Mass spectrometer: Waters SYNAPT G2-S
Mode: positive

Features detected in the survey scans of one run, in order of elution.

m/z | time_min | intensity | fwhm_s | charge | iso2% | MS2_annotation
431.122 | 4.68 | 4.7e3 | 25 | - | - |
479.119 | 4.76 | 1.7e4 | 16 | - | - | C22H23O12+
328.212 | 4.76 | 8.3e3 | 25 | 1 | - |
477.249 | 4.76 | 2.7e3 | 28 | - | - |
165.091 | 4.76 | 2.6e3 | 15 | - | - |
163.075 | 4.81 | 5.3e3 | 12 | - | - |
411.162 | 4.81 | 2.5e3 | 23 | - | - |
330.228 | 4.95 | 1.1e5 | 13 | - | - |
452.191 | 4.95 | 9.4e3 | 21 | - | - |
449.177 | 4.95 | 6.0e3 | 13 | - | - |
276.159 | 4.95 | 4.4e3 | 20 | - | - |
253.143 | 4.95 | 2.7e3 | 16 | - | - |
385.147 | 4.95 | 2.5e3 | 40 | - | - |
303.087 | 5.01 | 2.9e5 | 16 | 1 | - |
501.099 | 5.01 | 6.6e4 | 20 | 1 | - | C22H22NaO12+
267.121 | 5.01 | 2.8e4 | 16 | 1 | - |
325.068 | 5.01 | 1.6e4 | 20 | - | - |
177.055 | 5.01 | 1.0e4 | 20 | - | - |
153.019 | 5.01 | 8.9e3 | 20 | - | - |
517.070 | 5.01 | 8.1e3 | 23 | - | - |
461.107 | 5.01 | 6.0e3 | 23 | 1 | - |
532.029 | 5.01 | 5.9e3 | 23 | 1 | - |
203.107 | 5.01 | 5.9e3 | 33 | - | - |
209.117 | 5.01 | 4.0e3 | 13 | - | - |
199.022 | 5.01 | 4.0e3 | 16 | - | - |
443.096 | 5.01 | 2.8e3 | 24 | - | - |
523.081 | 5.01 | 2.8e3 | 23 | - | - |
283.086 | 5.01 | 2.4e3 | 23 | - | - |
137.988 | 5.14 | 2.8e3 | 209 | - | - |
233.078 | 5.22 | 3.3e3 | 15 | - | - |
195.912 | 5.22 | 3.1e3 | 164 | - | - |
286.202 | 5.28 | 1.9e6 | 12 | 1 | - |
227.128 | 5.28 | 6.0e4 | 12 | - | - |
249.110 | 5.28 | 1.2e4 | 12 | - | - |
308.184 | 5.28 | 1.2e4 | 20 | - | - |
235.169 | 5.28 | 2.6e3 | 12 | - | - |
429.174 | 5.28 | 2.5e3 | 24 | - | - |
332.243 | 5.42 | 1.8e4 | 13 | - | - |
363.105 | 5.42 | 6.3e3 | 28 | - | - |
407.131 | 5.42 | 2.5e3 | 25 | - | - |
463.157 | 5.47 | 5.7e4 | 13 | - | - |
330.227 | 5.47 | 2.7e4 | 16 | - | - |
151.076 | 5.47 | 2.1e4 | 20 | - | - |
247.133 | 5.47 | 9.2e3 | 13 | - | - |
265.143 | 5.47 | 5.8e3 | 13 | - | - |
229.123 | 5.47 | 2.7e3 | 21 | - | - |
163.075 | 5.55 | 3.6e3 | 20 | - | - |
303.086 | 5.69 | 2.7e4 | 12 | - | - |
180.102 | 5.69 | 3.6e3 | 15 | - | - |
345.187 | 5.69 | 2.4e3 | 15 | - | - |
286.201 | 5.75 | 9.9e4 | 17 | - | - |
308.185 | 5.75 | 1.0e4 | 28 | - | - |
125.097 | 5.75 | 5.1e3 | 20 | - | - |
130.050 | 5.75 | 4.0e3 | 20 | - | - |
328.212 | 5.81 | 1.3e4 | 20 | - | - |
207.102 | 5.81 | 6.4e3 | 29 | - | - |
369.152 | 5.81 | 5.8e3 | 20 | - | - |
249.111 | 5.81 | 5.4e3 | 15 | - | - |
165.055 | 5.81 | 3.6e3 | 33 | - | - |
189.091 | 5.81 | 3.0e3 | 32 | - | - |
465.194 | 5.89 | 8.2e4 | 25 | - | - |
269.136 | 5.89 | 4.3e3 | 29 | - | - |
473.198 | 5.89 | 4.0e3 | 25 | - | - |
425.141 | 5.89 | 2.8e3 | 20 | - | - |
469.204 | 5.95 | 2.7e4 | 22 | - | - |
450.175 | 5.95 | 2.1e4 | 29 | - | - |
411.162 | 5.95 | 1.3e4 | 20 | 1 | - |
295.205 | 5.95 | 1.3e4 | 22 | - | - |
293.137 | 5.95 | 8.0e3 | 22 | - | - |
298.201 | 5.95 | 5.0e3 | 17 | - | - |
235.169 | 5.95 | 4.3e3 | 17 | - | - |
229.143 | 5.95 | 4.0e3 | 34 | - | - |
247.133 | 5.95 | 3.5e3 | 25 | - | - |
411.200 | 5.95 | 3.3e3 | 20 | - | - |
278.175 | 6.03 | 2.8e5 | 17 | - | - | C16H24NO3+
330.227 | 6.03 | 5.8e4 | 12 | 1 | 8 |
455.221 | 6.03 | 5.6e4 | 17 | - | - |
407.163 | 6.03 | 1.5e4 | 29 | - | - |
201.164 | 6.03 | 1.0e4 | 17 | - | - |
372.237 | 6.03 | 6.3e3 | 17 | - | - |
435.161 | 6.03 | 6.3e3 | 17 | - | - |
219.175 | 6.03 | 4.9e3 | 17 | - | - |
203.180 | 6.03 | 4.5e3 | 24 | - | - |
201.129 | 6.03 | 4.5e3 | 29 | - | - |
572.303 | 6.03 | 3.9e3 | 29 | 1 | - |
204.087 | 6.03 | 3.9e3 | 25 | - | - |
499.214 | 6.03 | 3.7e3 | 29 | - | - |
463.156 | 6.03 | 3.1e3 | 34 | - | - |
238.181 | 6.03 | 3.0e3 | 25 | - | - |
313.220 | 6.09 | 1.4e6 | 17 | 1 | - |
253.143 | 6.09 | 1.5e5 | 12 | - | - |
123.117 | 6.09 | 2.9e4 | 17 | - | - |
275.125 | 6.09 | 2.4e4 | 25 | - | - |
308.186 | 6.09 | 1.4e4 | 17 | 1 | - |
151.112 | 6.09 | 1.2e4 | 17 | - | - |
501.229 | 6.09 | 1.0e4 | 32 | - | - |
455.188 | 6.09 | 7.7e3 | 17 | 1 | - |
385.147 | 6.09 | 5.7e3 | 32 | - | - |
400.268 | 6.09 | 5.0e3 | 17 | - | - |
310.202 | 6.17 | 2.6e6 | 24 | - | - | C17H28NO4+
251.128 | 6.17 | 6.2e4 | 24 | 1 | - |
288.159 | 6.17 | 3.9e4 | 12 | - | - |
273.110 | 6.17 | 1.5e4 | 16 | - | - |
402.285 | 6.17 | 1.3e4 | 16 | - | - |
332.184 | 6.17 | 1.2e4 | 20 | - | - |
131.086 | 6.17 | 8.2e3 | 16 | - | - |
145.065 | 6.17 | 5.3e3 | 16 | - | - |
489.248 | 6.17 | 5.1e3 | 29 | - | - |
144.102 | 6.17 | 4.5e3 | 29 | - | - |
105.070 | 6.17 | 4.0e3 | 37 | - | - |
282.111 | 6.17 | 3.8e3 | 20 | - | - |
449.178 | 6.17 | 2.6e3 | 37 | - | - |
300.217 | 6.23 | 7.1e5 | 17 | - | - | C16H30NO4+
457.204 | 6.23 | 9.3e4 | 12 | - | - |
565.261 | 6.23 | 6.0e4 | 25 | 1 | - | C27H42NaO11+
241.144 | 6.23 | 2.4e4 | 12 | - | - |
365.120 | 6.23 | 1.5e4 | 34 | - | - |
302.222 | 6.23 | 1.5e4 | 25 | - | - |
223.170 | 6.23 | 1.5e4 | 12 | - | - |
525.269 | 6.23 | 1.1e4 | 24 | - | - |
205.159 | 6.23 | 7.8e3 | 12 | - | - |
139.112 | 6.23 | 6.6e3 | 20 | - | - |
507.259 | 6.23 | 5.9e3 | 29 | - | - |
263.126 | 6.23 | 3.6e3 | 24 | - | - |
187.149 | 6.23 | 3.5e3 | 24 | - | - |
283.205 | 6.23 | 3.4e3 | 37 | - | - |
319.226 | 6.23 | 3.3e3 | 37 | - | - |
107.086 | 6.23 | 3.2e3 | 58 | - | - |
479.187 | 6.23 | 3.0e3 | 29 | - | - |
409.146 | 6.23 | 2.8e3 | 65 | - | - |
351.142 | 6.23 | 2.6e3 | 29 | - | - |
560.305 | 6.23 | 2.5e3 | 29 | - | - |
354.101 | 6.29 | 2.4e5 | 12 | - | - | C16H20NO6S+
274.144 | 6.29 | 1.7e5 | 16 | - | - |
347.222 | 6.29 | 1.4e5 | 20 | - | - |
411.162 | 6.29 | 5.3e4 | 16 | - | - |
278.175 | 6.29 | 3.9e4 | 24 | - | - |
296.126 | 6.29 | 2.9e4 | 25 | - | - |
235.132 | 6.29 | 1.2e4 | 16 | - | - |
318.210 | 6.29 | 1.2e4 | 16 | - | - |
189.055 | 6.29 | 1.1e4 | 16 | - | - |
149.097 | 6.29 | 9.2e3 | 20 | - | - |
195.138 | 6.29 | 9.1e3 | 16 | - | - |
299.201 | 6.29 | 7.2e3 | 16 | - | - |
317.211 | 6.29 | 5.9e3 | 25 | - | - |
177.128 | 6.29 | 5.5e3 | 16 | - | - |
281.173 | 6.29 | 5.1e3 | 20 | - | - |
145.102 | 6.29 | 4.6e3 | 29 | - | - |
149.133 | 6.29 | 3.5e3 | 20 | - | - |
217.032 | 6.29 | 3.3e3 | 41 | - | - |
133.102 | 6.29 | 3.1e3 | 74 | - | - |
491.266 | 6.29 | 2.8e3 | 24 | - | - |
251.180 | 6.29 | 2.4e3 | 24 | - | - |
311.205 | 6.37 | 4.1e5 | 24 | - | - |
358.259 | 6.37 | 8.1e4 | 17 | 1 | - |
367.136 | 6.37 | 7.0e4 | 13 | - | - |
121.102 | 6.37 | 1.4e4 | 25 | - | - |
199.022 | 6.37 | 1.3e4 | 17 | - | - |
412.285 | 6.37 | 1.1e4 | 17 | - | - |
272.130 | 6.37 | 9.4e3 | 25 | - | - |
271.206 | 6.37 | 8.6e3 | 25 | - | - |
253.195 | 6.37 | 8.2e3 | 37 | - | - |
191.106 | 6.37 | 6.1e3 | 32 | - | - |
505.240 | 6.37 | 5.1e3 | 24 | - | - |
389.120 | 6.37 | 4.2e3 | 20 | - | - |
354.228 | 6.37 | 4.0e3 | 20 | - | - |
167.107 | 6.37 | 3.9e3 | 37 | - | - |
297.168 | 6.37 | 3.8e3 | 20 | - | - |
249.185 | 6.37 | 2.9e3 | 17 | - | - |
368.116 | 6.37 | 2.7e3 | 20 | - | - |
172.976 | 6.37 | 2.4e3 | 32 | - | - |
476.191 | 6.43 | 1.7e4 | 25 | 1 | - |
293.136 | 6.43 | 5.8e3 | 17 | - | - |
201.055 | 6.43 | 5.7e3 | 29 | - | - |
398.254 | 6.43 | 5.2e3 | 29 | - | - |
147.081 | 6.43 | 4.2e3 | 17 | - | - |
375.254 | 6.43 | 4.0e3 | 36 | - | - |
159.117 | 6.43 | 3.8e3 | 53 | - | - |
327.143 | 6.43 | 3.1e3 | 17 | - | - |
221.154 | 6.43 | 2.6e3 | 61 | - | - |
336.217 | 6.51 | 4.1e4 | 22 | - | - |
413.178 | 6.51 | 2.2e4 | 17 | 1 | - |
435.198 | 6.51 | 1.8e4 | 17 | 1 | - |
344.243 | 6.51 | 1.6e4 | 29 | - | - |
529.261 | 6.51 | 1.2e4 | 20 | - | - |
453.209 | 6.51 | 1.2e4 | 17 | 1 | - |
237.185 | 6.51 | 1.2e4 | 22 | - | - |
287.200 | 6.51 | 1.1e4 | 13 | - | - |
201.164 | 6.51 | 1.1e4 | 17 | - | - |
400.269 | 6.51 | 9.3e3 | 13 | - | - |
237.148 | 6.51 | 9.2e3 | 17 | - | - |
219.175 | 6.51 | 5.8e3 | 17 | - | - |
233.117 | 6.51 | 4.6e3 | 17 | - | - |
437.177 | 6.51 | 4.1e3 | 24 | - | - |
395.205 | 6.51 | 4.0e3 | 17 | - | - |
197.081 | 6.51 | 3.8e3 | 29 | - | - |
277.143 | 6.51 | 3.3e3 | 29 | - | - |
411.235 | 6.51 | 3.3e3 | 20 | - | - |
377.196 | 6.51 | 3.2e3 | 17 | - | - |
323.183 | 6.51 | 3.1e3 | 29 | - | - |
215.107 | 6.51 | 2.7e3 | 54 | - | - |
173.096 | 6.51 | 2.5e3 | 61 | - | - |
227.180 | 6.51 | 2.5e3 | 25 | - | - |
302.233 | 6.57 | 2.3e6 | 12 | - | - |
135.117 | 6.57 | 1.4e4 | 17 | - | - |
255.211 | 6.57 | 1.1e4 | 17 | - | - |
439.194 | 6.57 | 8.6e3 | 34 | 1 | - |
591.277 | 6.57 | 7.1e3 | 20 | - | - |
275.163 | 6.57 | 5.8e3 | 17 | - | - |
293.174 | 6.57 | 3.6e3 | 17 | - | - |
135.081 | 6.57 | 3.2e3 | 17 | - | - |
241.195 | 6.57 | 2.9e3 | 44 | - | - |
312.217 | 6.65 | 5.6e5 | 16 | 1 | - |
253.143 | 6.65 | 1.8e4 | 16 | - | - |
269.192 | 6.65 | 1.0e4 | 12 | - | - |
275.127 | 6.65 | 7.1e3 | 25 | - | - |
203.180 | 6.65 | 3.9e3 | 16 | - | - |
551.281 | 6.65 | 2.9e3 | 20 | - | - |
147.117 | 6.65 | 2.4e3 | 79 | - | - |
314.233 | 6.71 | 7.8e5 | 12 | 1 | - |
204.087 | 6.71 | 5.2e4 | 20 | - | - |
138.056 | 6.71 | 4.9e4 | 25 | - | - |
356.243 | 6.71 | 4.3e4 | 20 | 1 | - |
295.151 | 6.71 | 1.6e4 | 17 | - | - |
451.193 | 6.71 | 1.5e4 | 24 | 1 | - |
279.158 | 6.71 | 9.1e3 | 17 | - | - |
326.232 | 6.71 | 4.0e3 | 16 | - | - |
255.159 | 6.77 | 2.9e4 | 12 | - | - |
355.263 | 6.77 | 1.6e4 | 16 | 1 | - |
589.298 | 6.77 | 9.1e3 | 16 | - | - |
314.175 | 6.77 | 8.0e3 | 20 | 1 | - |
277.141 | 6.77 | 6.3e3 | 16 | - | - |
373.274 | 6.77 | 5.8e3 | 16 | - | - |
391.136 | 6.77 | 5.5e3 | 16 | - | - |
235.169 | 6.77 | 4.8e3 | 20 | - | - |
217.159 | 6.77 | 4.0e3 | 24 | - | - |
483.219 | 6.77 | 3.5e3 | 29 | - | - |
175.112 | 6.77 | 3.4e3 | 24 | - | - |
322.142 | 6.77 | 3.4e3 | 25 | - | - |
384.275 | 6.77 | 3.1e3 | 16 | - | - |
173.133 | 6.77 | 2.4e3 | 63 | - | - |
358.259 | 6.85 | 1.1e6 | 13 | 1 | - |
257.157 | 6.85 | 3.9e4 | 24 | - | - |
237.149 | 6.85 | 3.0e4 | 17 | - | - |
357.279 | 6.85 | 2.4e4 | 17 | 1 | - |
591.314 | 6.85 | 1.9e4 | 20 | - | - |
485.235 | 6.85 | 1.4e4 | 17 | 1 | 24 |
321.167 | 6.85 | 1.3e4 | 17 | - | - |
219.175 | 6.85 | 3.1e3 | 20 | - | - |
349.199 | 6.85 | 2.9e3 | 42 | - | - |
409.220 | 6.85 | 2.7e3 | 58 | - | - |
251.201 | 6.85 | 2.5e3 | 29 | - | - |
347.184 | 6.85 | 2.5e3 | 37 | - | - |
509.235 | 6.85 | 2.4e3 | 24 | - | - |
179.143 | 6.91 | 1.9e4 | 13 | - | - |
161.133 | 6.91 | 1.6e4 | 17 | - | - |
137.133 | 6.91 | 1.5e4 | 17 | - | - |
261.110 | 6.91 | 6.3e3 | 29 | 1 | - |
257.226 | 6.91 | 5.7e3 | 25 | - | - |
382.259 | 6.91 | 4.1e3 | 24 | - | - |
119.086 | 6.91 | 3.2e3 | 74 | - | - |
415.193 | 6.91 | 2.9e3 | 46 | - | - |
391.209 | 6.91 | 2.4e3 | 24 | - | - |
209.118 | 6.99 | 9.9e4 | 22 | - | - |
441.209 | 6.99 | 6.8e4 | 17 | 1 | - |
340.248 | 6.99 | 1.2e4 | 20 | - | - |
265.178 | 6.99 | 9.9e3 | 17 | - | - |
251.128 | 6.99 | 9.8e3 | 17 | - | - |
489.245 | 6.99 | 9.3e3 | 13 | - | - |
189.164 | 6.99 | 8.9e3 | 17 | - | - |
207.175 | 6.99 | 7.0e3 | 17 | - | - |
393.152 | 6.99 | 5.4e3 | 17 | - | - |
479.224 | 6.99 | 3.9e3 | 22 | - | - |
223.133 | 6.99 | 3.7e3 | 25 | - | - |
511.250 | 6.99 | 3.1e3 | 20 | - | - |
305.173 | 6.99 | 3.0e3 | 29 | - | - |
247.169 | 6.99 | 3.0e3 | 73 | - | - |
213.147 | 6.99 | 2.7e3 | 29 | - | - |
328.248 | 7.05 | 2.0e4 | 20 | 1 | - |
255.211 | 7.05 | 1.2e4 | 13 | - | - |
341.248 | 7.05 | 9.3e3 | 13 | - | - |
413.178 | 7.05 | 7.7e3 | 13 | - | - |
437.213 | 7.05 | 7.6e3 | 17 | - | - |
273.221 | 7.05 | 4.6e3 | 25 | - | - |
251.164 | 7.05 | 3.5e3 | 17 | - | - |
353.248 | 7.05 | 2.8e3 | 29 | - | - |
413.266 | 7.05 | 2.7e3 | 79 | 1 | - |
414.300 | 7.13 | 1.5e5 | 15 | 1 | - |
609.362 | 7.13 | 9.1e3 | 12 | - | - |
259.172 | 7.13 | 9.0e3 | 15 | - | - |
631.344 | 7.13 | 6.2e3 | 12 | - | - |
339.268 | 7.13 | 5.8e3 | 32 | - | - |
379.245 | 7.13 | 3.8e3 | 32 | - | - |
163.148 | 7.13 | 3.3e3 | 15 | - | - |
321.257 | 7.13 | 2.7e3 | 32 | - | - |
513.266 | 7.19 | 2.6e4 | 17 | 1 | - |
443.224 | 7.19 | 9.7e3 | 17 | - | - |
279.231 | 7.19 | 9.3e3 | 17 | - | - |
467.224 | 7.19 | 4.2e3 | 17 | 1 | - |
455.263 | 7.19 | 3.1e3 | 17 | - | - |
384.274 | 7.19 | 2.6e3 | 25 | - | - |
342.263 | 7.25 | 8.5e3 | 15 | 1 | - |
339.178 | 7.25 | 2.8e3 | 20 | - | - |
386.289 | 7.32 | 3.9e3 | 20 | - | - |
271.188 | 7.32 | 3.2e3 | 16 | - | - |
416.315 | 7.38 | 2.0e4 | 17 | - | - |
355.263 | 7.38 | 1.8e4 | 25 | - | - |
469.240 | 7.38 | 3.8e3 | 16 | 1 | - |
288.290 | 7.46 | 2.2e4 | 16 | - | - |
419.204 | 7.46 | 3.9e3 | 16 | 1 | - |
493.277 | 7.52 | 4.7e3 | 12 | - | - |
237.148 | 7.52 | 4.5e3 | 20 | - | - |
449.251 | 7.52 | 4.2e3 | 16 | 1 | - |
537.302 | 7.52 | 2.7e3 | 16 | 1 | - |
405.225 | 7.52 | 2.6e3 | 20 | 1 | - |
209.118 | 7.60 | 3.9e4 | 20 | - | - |
251.128 | 7.60 | 2.6e3 | 25 | - | - |
471.257 | 7.66 | 2.5e3 | 15 | - | - |
350.254 | 7.79 | 2.6e3 | 33 | 1 | - |
437.192 | 7.85 | 3.9e3 | 24 | - | - |
268.264 | 7.93 | 6.0e3 | 33 | - | - |
337.105 | 8.06 | 8.3e3 | 12 | - | - |
139.988 | 8.06 | 3.4e3 | 133 | - | - |
359.240 | 8.12 | 1.6e4 | 12 | 1 | - |
332.331 | 8.31 | 3.6e4 | 16 | - | - |
365.136 | 8.59 | 7.2e4 | 16 | 1 | - |
381.111 | 8.59 | 7.2e3 | 16 | - | - |
269.209 | 8.64 | 4.7e3 | 20 | - | - |
335.125 | 8.72 | 1.1e4 | 13 | - | - |
551.321 | 8.72 | 1.0e4 | 20 | - | - |
351.099 | 8.72 | 7.6e3 | 17 | - | - |
595.347 | 8.72 | 3.7e3 | 13 | - | - |
301.141 | 8.78 | 4.1e4 | 12 | - | - |
727.432 | 8.78 | 8.6e3 | 20 | - | - |
507.293 | 8.78 | 3.0e3 | 13 | - | - |
283.224 | 9.00 | 1.8e4 | 15 | - | - |
683.432 | 9.00 | 8.0e3 | 15 | - | - |
327.251 | 9.00 | 7.8e3 | 20 | - | - |
228.233 | 9.00 | 6.0e3 | 20 | - | - |
311.126 | 9.06 | 5.6e3 | 17 | - | - |
313.214 | 9.06 | 3.9e3 | 20 | - | - |
376.254 | 9.06 | 2.4e3 | 12 | - | - |
315.229 | 9.20 | 2.6e3 | 12 | - | - |
297.240 | 9.25 | 2.6e4 | 17 | 1 | - |
487.360 | 9.25 | 4.1e3 | 33 | - | - |
341.266 | 9.33 | 4.7e4 | 17 | 1 | - |
385.292 | 9.33 | 2.4e4 | 17 | 1 | - |
429.319 | 9.33 | 1.0e4 | 17 | - | - |
443.334 | 9.33 | 4.8e3 | 33 | 1 | - |
357.239 | 9.33 | 3.5e3 | 17 | - | - |
427.245 | 9.39 | 2.6e3 | 12 | - | - |
311.256 | 9.47 | 6.7e4 | 12 | 1 | - |
327.229 | 9.47 | 4.6e3 | 15 | - | - |
399.308 | 9.47 | 3.5e3 | 28 | 1 | - |
355.282 | 9.53 | 2.0e4 | 17 | 1 | - |
337.235 | 9.59 | 8.3e3 | 15 | - | - |
144.102 | 9.67 | 5.3e3 | 77 | - | - |
369.261 | 9.67 | 3.5e3 | 20 | - | - |
173.079 | 9.73 | 8.2e3 | 240 | - | - |
170.097 | 9.73 | 6.8e3 | 243 | 1 | - |
282.222 | 9.73 | 5.5e3 | 16 | - | - |
325.271 | 9.80 | 8.0e3 | 16 | - | - |
668.617 | 9.80 | 2.9e3 | 21 | - | - |
369.297 | 9.86 | 3.0e3 | 20 | 1 | - |
550.627 | 9.94 | 1.3e4 | 12 | 1 | - |
217.105 | 10.19 | 6.5e3 | 252 | - | - |
393.297 | 10.60 | 1.0e4 | 24 | - | - |
413.266 | 10.60 | 2.8e3 | 36 | - | - |
441.296 | 10.99 | 5.1e3 | 15 | 1 | 4 |
457.271 | 10.99 | 3.7e3 | 20 | 1 | - |
273.167 | 11.26 | 2.5e3 | 243 | - | - |
684.202 | 11.45 | 4.2e3 | 15 | - | - |
685.203 | 11.45 | 3.0e3 | 15 | 1 | 27 |
610.183 | 11.66 | 1.0e4 | 16 | 1 | 47 |
229.141 | 11.72 | 4.5e3 | 256 | 1 | - |
663.453 | 12.19 | 2.8e3 | 12 | - | - |
215.126 | 12.59 | 3.4e3 | 239 | - | - |
125.083 | 12.79 | 3.1e3 | 227 | - | - |
124.087 | 13.06 | 1.1e4 | 239 | - | - |
557.093 | 13.11 | 3.3e3 | 25 | - | - |
536.165 | 13.11 | 3.2e3 | 25 | - | - |
226.952 | 13.25 | 1.6e4 | 20 | - | - |
230.140 | 13.25 | 6.5e3 | 17 | - | - |
103.956 | 13.25 | 5.5e3 | 20 | - | - |
194.118 | 13.25 | 2.9e3 | 20 | - | - |
144.983 | 13.25 | 2.7e3 | 20 | - | - |
105.954 | 13.25 | 2.6e3 | 20 | - | - |
113.964 | 13.66 | 1.5e4 | 32 | - | - |
141.959 | 13.66 | 3.6e3 | 36 | - | - |
126.972 | 13.78 | 2.8e3 | 43 | - | - |
137.988 | 13.85 | 1.1e4 | 39 | 1 | - |
195.913 | 13.85 | 9.9e3 | 66 | - | - |
190.934 | 13.85 | 5.9e3 | 39 | - | - |
218.928 | 13.85 | 3.1e3 | 58 | - | - |
158.962 | 13.85 | 2.8e3 | 39 | - | - |
208.944 | 13.85 | 2.7e3 | 39 | - | - |
236.939 | 13.85 | 2.7e3 | 39 | - | - |
117.935 | 13.85 | 2.5e3 | 43 | - | - |
